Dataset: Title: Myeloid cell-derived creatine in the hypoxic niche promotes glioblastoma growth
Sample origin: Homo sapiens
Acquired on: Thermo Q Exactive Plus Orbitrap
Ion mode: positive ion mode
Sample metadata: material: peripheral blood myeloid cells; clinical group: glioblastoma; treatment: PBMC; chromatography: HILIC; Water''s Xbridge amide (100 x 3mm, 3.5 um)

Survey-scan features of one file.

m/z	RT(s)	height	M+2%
89.0708	836	2.7e4	-
570.9984	836	2.4e4	-
154.0862	836	1.7e4	-
257.1790	836	1.7e4	-
567.9404	836	1.6e4	-
321.9228	838	2.9e4	-
399.1442	838	2.7e4	-
305.9490	838	1.7e4	-
170.0811	838	1.6e4	-
438.7063	840	2.0e4	-
125.0903	840	1.3e4	-
77.0709	842	6.9e4	-
106.9715	842	1.7e4	-
367.0937	842	1.4e4	-
336.8393	842	1.3e4	-
640.4614	842	1.3e4	-
86.0236	842	1.2e4	-
505.4491	842	1.1e4	-
247.0938	844	5.5e4	-
196.1260	844	2.0e4	-
341.2181	844	1.7e4	-
473.2641	844	1.4e4	-
380.8577	844	1.2e4	-
394.8296	846	1.1e4	-
83.0577	848	4.4e4	-
564.3583	848	1.7e4	-
171.0764	848	1.5e4	-
552.4108	848	1.2e4	-
335.9556	848	1.1e4	-
138.0662	848	8.9e3	-
744.0816	850	1.2e5	-
170.0811	850	1.9e4	-
164.1282	850	1.7e4	-
200.1111	850	1.1e4	-
314.2689	850	9.4e3	-
91.0947	852	1.5e4	-
248.1858	852	1.3e4	-
684.4867	852	1.1e4	-
114.1107	852	1.0e4	-
74.0600	854	3.0e5	-
